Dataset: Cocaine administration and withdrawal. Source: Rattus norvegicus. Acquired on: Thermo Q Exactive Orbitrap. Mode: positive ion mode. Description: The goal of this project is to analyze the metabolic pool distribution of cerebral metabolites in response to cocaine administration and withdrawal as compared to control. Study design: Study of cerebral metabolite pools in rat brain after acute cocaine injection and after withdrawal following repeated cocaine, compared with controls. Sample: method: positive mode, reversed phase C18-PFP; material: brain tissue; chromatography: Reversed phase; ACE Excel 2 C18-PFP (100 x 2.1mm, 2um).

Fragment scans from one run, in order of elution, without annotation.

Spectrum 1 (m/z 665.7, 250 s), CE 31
| m/z | rel. int. |
|---|---|
| 221.2 | 33 |
| 229.5 | 17 |
| 243.1 | 12 |
| 251.8 | 24 |
| 265.0 | 8 |
| 273.6 | 30 |
| 295.6 | 17 |
| 309.0 | 13 |
| 317.6 | 13 |
| 353.1 | 10 |
| 493.6 | 11 |
| 537.4 | 8 |
| 559.9 | 13 |
| 603.7 | 13 |
| 612.9 | 30 |
| 634.8 | 41 |
| 647.7 | 18 |
| 648.4 | 100 |

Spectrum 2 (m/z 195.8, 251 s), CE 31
| m/z | rel. int. |
|---|---|
| 89.1 | 2 |
| 133.1 | 3 |
| 134.1 | 33 |
| 135.2 | 18 |
| 136.1 | 5 |
| 137.2 | 3 |
| 149.0 | 3 |
| 150.1 | 4 |
| 151.1 | 8 |
| 153.1 | 2 |
| 154.1 | 6 |
| 163.2 | 27 |
| 164.0 | 100 |
| 167.1 | 5 |
| 168.2 | 3 |
| 177.1 | 18 |
| 178.1 | 13 |
| 179.1 | 3 |

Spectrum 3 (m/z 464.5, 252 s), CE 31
| m/z | rel. int. |
|---|---|
| 453.0 | 100 |

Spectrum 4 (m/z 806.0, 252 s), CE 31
| m/z | rel. int. |
|---|---|
| 574.8 | 4 |
| 577.9 | 18 |
| 631.2 | 10 |
| 631.8 | 4 |
| 634.5 | 14 |
| 683.2 | 5 |
| 684.4 | 3 |
| 707.2 | 8 |
| 721.0 | 5 |
| 724.5 | 18 |
| 744.4 | 9 |
| 745.6 | 10 |
| 752.9 | 3 |
| 756.0 | 4 |
| 762.2 | 100 |
| 763.3 | 4 |
| 764.0 | 3 |
| 789.9 | 5 |

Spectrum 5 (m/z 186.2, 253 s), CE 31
| m/z | rel. int. |
|---|---|
| 110.0 | 91 |
| 111.1 | 12 |
| 123.1 | 21 |
| 126.0 | 13 |
| 139.3 | 19 |
| 140.2 | 12 |
| 141.1 | 13 |
| 143.1 | 10 |
| 149.1 | 13 |
| 151.2 | 12 |
| 153.0 | 56 |
| 154.0 | 18 |
| 155.0 | 38 |
| 157.1 | 20 |
| 167.1 | 100 |
| 168.3 | 73 |
| 169.0 | 99 |
| 170.0 | 13 |

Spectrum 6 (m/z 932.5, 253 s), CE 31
| m/z | rel. int. |
|---|---|
| 538.0 | 21 |
| 579.3 | 4 |
| 636.9 | 32 |
| 637.6 | 11 |
| 660.5 | 3 |
| 693.7 | 4 |
| 707.2 | 23 |
| 708.4 | 3 |
| 738.6 | 45 |
| 759.4 | 3 |
| 794.9 | 9 |
| 795.6 | 4 |
| 852.8 | 3 |
| 858.7 | 48 |
| 859.4 | 4 |
| 864.7 | 100 |
| 865.7 | 6 |
| 866.6 | 3 |

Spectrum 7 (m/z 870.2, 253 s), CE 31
| m/z | rel. int. |
|---|---|
| 523.5 | 10 |
| 740.2 | 22 |
| 761.8 | 12 |
| 766.8 | 100 |
| 775.3 | 12 |
| 791.6 | 29 |
| 797.3 | 13 |
| 799.4 | 14 |
| 816.2 | 16 |
| 817.3 | 32 |
| 836.6 | 17 |
| 842.1 | 46 |
| 851.3 | 13 |
| 852.1 | 12 |
| 854.7 | 17 |
| 856.8 | 17 |
| 858.0 | 18 |
| 858.9 | 14 |

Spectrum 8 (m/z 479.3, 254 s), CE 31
| m/z | rel. int. |
|---|---|
| 305.9 | 3 |
| 320.5 | 3 |
| 461.3 | 2 |
| 467.7 | 100 |

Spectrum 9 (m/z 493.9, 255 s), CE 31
| m/z | rel. int. |
|---|---|
| 251.6 | 2 |
| 273.6 | 2 |
| 305.8 | 3 |
| 320.5 | 3 |
| 335.2 | 3 |
| 349.8 | 2 |
| 482.3 | 100 |

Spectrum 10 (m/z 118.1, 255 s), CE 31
| m/z | rel. int. |
|---|---|
| 72.1 | 100 |

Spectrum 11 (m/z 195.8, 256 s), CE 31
| m/z | rel. int. |
|---|---|
| 89.0 | 3 |
| 133.2 | 3 |
| 134.3 | 9 |
| 135.1 | 7 |
| 137.0 | 4 |
| 149.2 | 3 |
| 150.0 | 3 |
| 151.1 | 6 |
| 154.1 | 5 |
| 163.2 | 31 |
| 164.0 | 100 |
| 167.1 | 4 |
| 168.1 | 3 |
| 177.1 | 17 |
| 178.1 | 15 |
| 179.1 | 4 |

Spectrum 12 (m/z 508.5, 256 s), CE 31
| m/z | rel. int. |
|---|---|
| 221.2 | 2 |
| 229.6 | 2 |
| 243.2 | 2 |
| 251.5 | 3 |
| 273.6 | 4 |
| 291.1 | 2 |
| 300.1 | 2 |
| 305.9 | 3 |
| 320.5 | 3 |
| 344.1 | 2 |
| 349.8 | 2 |
| 364.4 | 3 |
| 488.0 | 2 |
| 497.0 | 100 |

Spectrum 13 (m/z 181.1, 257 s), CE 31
| m/z | rel. int. |
|---|---|
| 132.3 | 4 |
| 133.2 | 61 |
| 134.1 | 100 |
| 135.1 | 22 |
| 149.0 | 44 |
| 162.0 | 5 |
| 163.1 | 8 |
| 164.1 | 2 |

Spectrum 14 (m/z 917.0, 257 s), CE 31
| m/z | rel. int. |
|---|---|
| 745.3 | 4 |
| 770.8 | 3 |
| 775.2 | 5 |
| 831.4 | 5 |
| 844.4 | 4 |
| 851.8 | 4 |
| 856.2 | 7 |
| 857.0 | 3 |
| 861.3 | 3 |
| 872.2 | 3 |
| 876.6 | 14 |
| 880.5 | 4 |
| 881.2 | 56 |
| 883.9 | 30 |
| 887.5 | 100 |
| 889.1 | 3 |
| 898.5 | 3 |
| 903.0 | 8 |

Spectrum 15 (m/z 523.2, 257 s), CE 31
| m/z | rel. int. |
|---|---|
| 221.0 | 3 |
| 229.6 | 3 |
| 243.2 | 3 |
| 251.6 | 4 |
| 273.6 | 3 |
| 285.6 | 2 |
| 291.1 | 3 |
| 295.7 | 3 |
| 300.2 | 2 |
| 305.8 | 4 |
| 314.9 | 3 |
| 320.5 | 4 |
| 335.1 | 3 |
| 349.9 | 4 |
| 364.5 | 3 |
| 482.0 | 2 |
| 502.7 | 3 |
| 511.7 | 100 |

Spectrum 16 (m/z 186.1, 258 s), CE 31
| m/z | rel. int. |
|---|---|
| 110.2 | 76 |
| 111.1 | 7 |
| 123.3 | 9 |
| 125.0 | 6 |
| 126.1 | 13 |
| 139.1 | 17 |
| 140.1 | 9 |
| 141.0 | 10 |
| 143.1 | 11 |
| 149.2 | 9 |
| 153.1 | 14 |
| 154.1 | 9 |
| 157.0 | 22 |
| 158.1 | 7 |
| 167.1 | 100 |
| 168.2 | 48 |
| 169.0 | 74 |
| 170.0 | 6 |

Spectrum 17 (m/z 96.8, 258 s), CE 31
| m/z | rel. int. |
|---|---|
| 55.1 | 45 |
| 67.2 | 14 |
| 68.2 | 15 |
| 69.1 | 68 |
| 70.0 | 4 |
| 79.1 | 100 |
| 97.1 | 13 |

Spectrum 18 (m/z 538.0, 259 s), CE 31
| m/z | rel. int. |
|---|---|
| 221.1 | 3 |
| 229.6 | 4 |
| 243.1 | 3 |
| 251.7 | 6 |
| 273.5 | 4 |
| 285.5 | 3 |
| 291.1 | 4 |
| 295.5 | 5 |
| 300.2 | 3 |
| 305.9 | 3 |
| 314.9 | 3 |
| 320.5 | 5 |
| 335.2 | 4 |
| 349.7 | 7 |
| 364.5 | 4 |
| 517.4 | 4 |
| 520.4 | 3 |
| 526.4 | 100 |

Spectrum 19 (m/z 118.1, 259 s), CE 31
| m/z | rel. int. |
|---|---|
| 72.1 | 100 |
| 85.0 | 2 |

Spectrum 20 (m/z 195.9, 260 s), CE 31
| m/z | rel. int. |
|---|---|
| 134.1 | 4 |
| 135.1 | 3 |
| 137.2 | 3 |
| 149.2 | 2 |
| 150.2 | 2 |
| 151.1 | 5 |
| 154.2 | 3 |
| 163.2 | 18 |
| 164.0 | 100 |
| 167.1 | 3 |
| 168.1 | 2 |
| 177.1 | 12 |
| 178.1 | 9 |
| 179.1 | 10 |

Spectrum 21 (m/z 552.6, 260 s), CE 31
| m/z | rel. int. |
|---|---|
| 221.1 | 6 |
| 229.6 | 6 |
| 251.7 | 6 |
| 273.5 | 7 |
| 291.3 | 4 |
| 295.5 | 6 |
| 300.3 | 4 |
| 305.9 | 6 |
| 317.4 | 4 |
| 320.5 | 7 |
| 335.2 | 6 |
| 349.7 | 6 |
| 364.4 | 5 |
| 379.1 | 4 |
| 517.5 | 6 |
| 526.4 | 5 |
| 532.0 | 7 |
| 541.0 | 100 |

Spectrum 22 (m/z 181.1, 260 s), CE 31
| m/z | rel. int. |
|---|---|
| 95.2 | 3 |
| 107.2 | 3 |
| 121.2 | 3 |
| 123.1 | 2 |
| 132.3 | 5 |
| 133.1 | 59 |
| 134.2 | 100 |
| 135.1 | 39 |
| 136.2 | 2 |
| 139.2 | 2 |
| 145.2 | 3 |
| 149.0 | 38 |
| 162.1 | 6 |
| 163.1 | 21 |

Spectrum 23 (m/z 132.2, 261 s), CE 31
| m/z | rel. int. |
|---|---|
| 86.2 | 100 |

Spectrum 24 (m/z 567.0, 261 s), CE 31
| m/z | rel. int. |
|---|---|
| 221.1 | 9 |
| 229.6 | 5 |
| 251.5 | 8 |
| 273.5 | 9 |
| 285.6 | 4 |
| 291.2 | 5 |
| 295.6 | 6 |
| 305.8 | 6 |
| 320.5 | 7 |
| 335.2 | 8 |
| 349.7 | 7 |
| 364.5 | 6 |
| 379.0 | 4 |
| 526.1 | 5 |
| 532.1 | 7 |
| 540.8 | 5 |
| 546.8 | 8 |
| 555.6 | 100 |

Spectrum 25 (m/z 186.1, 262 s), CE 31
| m/z | rel. int. |
|---|---|
| 110.1 | 64 |
| 111.2 | 8 |
| 123.2 | 18 |
| 126.2 | 7 |
| 139.1 | 11 |
| 140.2 | 9 |
| 141.0 | 11 |
| 143.1 | 9 |
| 149.1 | 7 |
| 151.2 | 7 |
| 153.1 | 14 |
| 154.1 | 9 |
| 155.1 | 5 |
| 157.1 | 16 |
| 158.2 | 5 |
| 167.1 | 100 |
| 168.3 | 51 |
| 169.0 | 76 |

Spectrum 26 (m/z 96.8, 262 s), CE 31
| m/z | rel. int. |
|---|---|
| 55.1 | 72 |
| 56.2 | 2 |
| 67.2 | 10 |
| 69.0 | 95 |
| 78.5 | 7 |
| 79.2 | 100 |

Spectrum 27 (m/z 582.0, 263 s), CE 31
| m/z | rel. int. |
|---|---|
| 199.3 | 7 |
| 221.1 | 10 |
| 229.6 | 7 |
| 243.1 | 6 |
| 251.6 | 9 |
| 265.1 | 5 |
| 273.7 | 10 |
| 285.6 | 6 |
| 291.1 | 9 |
| 295.5 | 7 |
| 305.8 | 8 |
| 320.6 | 8 |
| 335.2 | 8 |
| 349.8 | 7 |
| 364.4 | 6 |
| 546.8 | 10 |
| 561.2 | 7 |
| 570.4 | 100 |

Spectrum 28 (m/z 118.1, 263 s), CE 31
| m/z | rel. int. |
|---|---|
| 72.1 | 100 |
| 85.1 | 2 |
| 100.0 | 2 |

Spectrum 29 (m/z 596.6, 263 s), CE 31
| m/z | rel. int. |
|---|---|
| 221.1 | 11 |
| 229.7 | 10 |
| 243.0 | 7 |
| 251.7 | 13 |
| 273.7 | 16 |
| 291.2 | 7 |
| 295.5 | 9 |
| 305.8 | 12 |
| 317.6 | 7 |
| 320.5 | 12 |
| 335.1 | 11 |
| 349.7 | 6 |
| 364.5 | 6 |
| 379.1 | 10 |
| 561.5 | 13 |
| 570.3 | 7 |
| 576.0 | 11 |
| 585.0 | 100 |

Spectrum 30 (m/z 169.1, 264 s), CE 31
| m/z | rel. int. |
|---|---|
| 107.2 | 4 |
| 109.2 | 3 |
| 123.1 | 11 |
| 136.9 | 40 |
| 141.1 | 22 |
| 150.1 | 85 |
| 151.1 | 100 |
| 152.1 | 6 |
